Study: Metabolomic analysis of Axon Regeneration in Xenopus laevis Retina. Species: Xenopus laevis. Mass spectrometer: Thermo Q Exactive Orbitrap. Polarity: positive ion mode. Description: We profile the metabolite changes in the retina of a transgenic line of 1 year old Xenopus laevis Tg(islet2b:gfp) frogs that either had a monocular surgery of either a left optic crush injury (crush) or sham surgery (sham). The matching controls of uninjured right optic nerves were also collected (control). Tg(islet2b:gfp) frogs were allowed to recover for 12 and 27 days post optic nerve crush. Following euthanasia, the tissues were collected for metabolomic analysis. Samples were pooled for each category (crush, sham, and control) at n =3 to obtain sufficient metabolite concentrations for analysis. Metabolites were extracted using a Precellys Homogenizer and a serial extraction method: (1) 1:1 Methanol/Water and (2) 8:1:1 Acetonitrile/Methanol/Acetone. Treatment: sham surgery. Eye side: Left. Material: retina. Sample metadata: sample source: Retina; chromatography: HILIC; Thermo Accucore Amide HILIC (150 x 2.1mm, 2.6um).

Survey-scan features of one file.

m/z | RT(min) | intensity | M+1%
316.2110 | 2.51 | 2.3e6 | 17
111.0918 | 2.51 | 2.0e6 | -
137.0455 | 2.51 | 1.5e6 | -
200.1655 | 2.51 | 1.2e6 | 6
126.1276 | 2.51 | 1.2e6 | 9
348.2094 | 2.51 | 1.2e6 | 17
168.1128 | 2.51 | 1.0e6 | 7
113.1074 | 2.54 | 9.6e6 | 10
104.1072 | 2.54 | 6.9e6 | -
337.1455 | 2.54 | 1.2e6 | 21
205.0790 | 2.54 | 1.1e6 | 12
298.3097 | 2.54 | 9.5e5 | 20
113.1074 | 2.65 | 2.0e6 | -
113.1074 | 2.68 | 6.8e6 | -
284.3304 | 2.68 | 3.4e6 | 20
137.0456 | 2.68 | 3.4e6 | 5
210.1484 | 2.68 | 1.9e6 | 13
219.1487 | 2.68 | 1.9e6 | 13
104.1071 | 2.70 | 3.2e6 | -
74.0969 | 2.73 | 2.8e6 | -
105.0424 | 2.73 | 1.2e6 | -
104.1072 | 2.80 | 1.4e7 | -
88.1125 | 2.80 | 1.1e6 | -
104.1070 | 2.82 | 9.0e6 | 1
102.1278 | 2.82 | 6.7e6 | -
104.1073 | 2.86 | 7.1e7 | 0
102.1281 | 2.86 | 6.2e7 | 6
113.1075 | 2.86 | 3.7e7 | 0
86.0969 | 2.86 | 2.1e7 | 5
74.0971 | 2.86 | 1.3e7 | 4
284.3304 | 2.86 | 9.9e6 | 20
137.0456 | 2.86 | 9.4e6 | 5
111.0919 | 2.86 | 7.9e6 | 5
337.2398 | 2.86 | 5.9e6 | 9
210.1485 | 2.86 | 3.9e6 | 12
105.1106 | 2.86 | 3.7e6 | -
219.1489 | 2.86 | 3.2e6 | 13
97.0764 | 2.86 | 3.1e6 | 5
279.0928 | 2.86 | 3.0e6 | 17
248.2215 | 2.86 | 2.8e6 | 13
114.1108 | 2.86 | 2.4e6 | -
146.1174 | 2.86 | 2.4e6 | 7
125.1073 | 2.86 | 1.9e6 | 6
182.1034 | 2.86 | 1.7e6 | -
126.1277 | 2.86 | 1.7e6 | 7
168.1129 | 2.86 | 1.7e6 | 7
316.2112 | 2.86 | 1.6e6 | -
132.1018 | 2.86 | 1.6e6 | 6
159.0276 | 2.86 | 1.6e6 | -
100.1124 | 2.86 | 1.5e6 | 5
141.1020 | 2.86 | 1.4e6 | 7
205.0791 | 2.86 | 1.4e6 | 10
139.1228 | 2.86 | 1.0e6 | 7
167.1541 | 2.86 | 9.8e5 | -
141.1384 | 2.86 | 9.5e5 | -
85.0765 | 2.86 | 9.4e5 | -
102.1279 | 2.91 | 3.9e7 | -
104.1071 | 2.91 | 2.1e7 | -
113.1073 | 2.91 | 1.9e7 | -
332.3301 | 2.91 | 5.3e6 | 24
74.0969 | 2.91 | 5.2e6 | -
105.0425 | 2.91 | 2.4e6 | 4
298.3095 | 2.91 | 2.0e6 | 20
83.0608 | 2.91 | 1.8e6 | 4
304.2989 | 2.91 | 1.4e6 | 20
337.1453 | 2.91 | 1.3e6 | 23
360.3613 | 2.91 | 1.3e6 | 22
282.3146 | 2.91 | 1.1e6 | 21
79.9901 | 2.91 | 1.1e6 | -
380.2125 | 2.91 | 9.4e5 | 30
300.3251 | 2.91 | 9.3e5 | 21
113.1074 | 2.93 | 1.7e7 | -
806.5676 | 2.93 | 1.4e6 | 50
353.1442 | 2.93 | 1.2e6 | 22
102.1281 | 2.98 | 2.1e7 | -
102.1280 | 3.08 | 1.8e7 | 0
102.1279 | 3.10 | 3.3e7 | 0
104.1072 | 3.10 | 1.4e7 | 5
113.1074 | 3.10 | 9.6e6 | 8
86.0968 | 3.10 | 6.2e6 | 5
74.0970 | 3.10 | 3.4e6 | 5
137.0455 | 3.10 | 2.7e6 | 6
105.0425 | 3.10 | 2.3e6 | 3
103.1313 | 3.10 | 2.1e6 | 2
83.0608 | 3.10 | 1.5e6 | 5
298.3097 | 3.10 | 1.3e6 | 21
285.3337 | 3.10 | 1.1e6 | 11
88.1125 | 3.10 | 1.1e6 | -
332.3302 | 3.12 | 3.2e6 | 23
111.0918 | 3.12 | 1.6e6 | -
279.0926 | 3.12 | 1.5e6 | 18
114.0663 | 3.12 | 1.4e6 | 5
878.5670 | 3.12 | 1.2e6 | 58
806.5675 | 3.14 | 3.2e6 | 49
834.5989 | 3.14 | 1.0e6 | 50
102.1279 | 3.27 | 9.2e6 | -
113.1073 | 3.27 | 6.3e6 | -
104.1071 | 3.27 | 4.9e6 | 6
86.0968 | 3.27 | 3.3e6 | 5
74.0969 | 3.27 | 1.8e6 | -
332.3301 | 3.27 | 1.7e6 | 24
137.0455 | 3.27 | 1.0e6 | 6
102.1279 | 3.34 | 4.7e6 | -
113.1073 | 3.43 | 2.6e6 | -
113.1074 | 3.45 | 7.9e6 | 7
284.3303 | 3.45 | 1.8e6 | 19
111.0917 | 3.45 | 1.0e6 | 5
113.1073 | 3.47 | 4.3e6 | 13
74.0969 | 3.48 | 1.2e6 | -
113.1074 | 3.52 | 1.4e6 | -
104.1072 | 3.55 | 1.5e7 | 5
113.1074 | 3.55 | 1.1e7 | 6
102.1279 | 3.55 | 6.6e6 | 6
74.0969 | 3.55 | 2.8e6 | 4
105.0425 | 3.55 | 2.1e6 | 4
332.3301 | 3.55 | 1.4e6 | 24
111.0917 | 3.55 | 1.3e6 | -
83.0608 | 3.55 | 1.3e6 | 5
135.0914 | 3.55 | 1.2e6 | 10
246.2057 | 3.55 | 1.1e6 | 13
102.0916 | 3.55 | 1.0e6 | -
202.1795 | 3.59 | 5.6e6 | 12
526.2912 | 3.59 | 9.9e5 | 28
568.3379 | 3.61 | 1.7e6 | 33
104.1071 | 3.80 | 3.2e6 | 5
104.1071 | 3.97 | 2.2e6 | -
104.1071 | 4.04 | 1.9e6 | -
104.1071 | 4.15 | 3.9e6 | -
104.1071 | 4.20 | 8.7e6 | 5
104.1071 | 4.23 | 8.1e6 | 6
104.1071 | 4.30 | 1.1e7 | 5
104.1071 | 4.32 | 1.1e7 | 5
104.1071 | 4.43 | 1.2e7 | 0
104.1071 | 4.48 | 3.8e6 | -
104.1071 | 4.53 | 1.1e7 | 5
104.1071 | 4.58 | 7.4e6 | 0
104.1071 | 4.74 | 7.0e6 | 0
104.1071 | 4.79 | 3.8e6 | -
104.1071 | 4.81 | 4.8e6 | -
104.1071 | 4.93 | 1.4e7 | 6
104.1071 | 4.95 | 1.6e7 | 5
104.1071 | 5.11 | 1.3e6 | -
104.1071 | 5.18 | 2.4e6 | -
104.1071 | 5.30 | 1.2e6 | 9
104.1071 | 5.33 | 2.2e6 | 5
104.1071 | 6.03 | 1.9e6 | 0
104.1071 | 6.12 | 1.1e6 | -
104.1071 | 6.54 | 1.5e6 | -
104.1071 | 6.62 | 2.3e6 | 0
104.1072 | 6.75 | 3.7e6 | -
104.1071 | 6.80 | 3.5e6 | 7
104.1071 | 6.82 | 5.0e6 | 5
104.1071 | 6.83 | 1.2e6 | -
104.1071 | 6.94 | 3.0e6 | 5
104.1071 | 7.01 | 1.6e6 | -
104.1071 | 7.15 | 3.9e6 | 2
104.1071 | 7.18 | 1.4e6 | 5
104.1071 | 7.25 | 1.4e6 | 5
104.1071 | 7.32 | 3.5e6 | 0
104.1070 | 7.34 | 2.8e6 | 0
104.1071 | 7.37 | 2.9e6 | 5
104.1071 | 7.41 | 2.8e6 | 6
104.1071 | 7.62 | 1.8e6 | -
104.1071 | 7.69 | 3.4e6 | 1
104.1071 | 7.72 | 1.2e6 | 2
104.1071 | 7.85 | 1.0e6 | 5
104.1071 | 8.14 | 9.4e6 | 0
105.0424 | 8.14 | 1.8e6 | 4
104.1071 | 8.35 | 5.3e6 | 0
104.1072 | 8.42 | 1.3e7 | 5
104.1071 | 8.53 | 6.5e6 | -
104.1071 | 8.60 | 2.2e6 | 5
104.1071 | 9.31 | 1.6e6 | 5
104.1071 | 9.96 | 2.1e6 | 0
104.1071 | 10.29 | 1.1e6 | -
104.1071 | 11.79 | 3.6e6 | 5
113.1073 | 11.84 | 1.4e6 | 8
102.0915 | 11.96 | 2.3e6 | 5
74.0970 | 12.03 | 3.0e6 | 4
74.0969 | 12.14 | 1.2e6 | 4
105.0425 | 12.14 | 9.9e5 | 4
74.0969 | 12.23 | 1.1e6 | -
104.1072 | 12.26 | 2.7e7 | 0
102.0916 | 12.26 | 5.2e6 | 5
284.3304 | 12.26 | 1.9e6 | 19
105.1105 | 12.26 | 1.5e6 | 4
83.0608 | 12.26 | 1.0e6 | 6
284.3304 | 12.45 | 9.8e5 | 20
104.1072 | 12.47 | 2.8e6 | -
104.1072 | 12.57 | 4.4e6 | 0
74.0969 | 12.57 | 1.7e6 | 5
104.1071 | 12.61 | 5.5e6 | 0
104.1072 | 12.63 | 2.4e6 | 0
104.1071 | 12.66 | 1.1e6 | -
104.1072 | 12.73 | 3.6e6 | 1
104.1071 | 12.77 | 1.5e7 | 0
74.0970 | 12.77 | 3.6e6 | 4
102.0916 | 12.77 | 1.8e6 | 5
284.3303 | 12.77 | 1.1e6 | 19
104.1072 | 12.84 | 2.0e6 | -
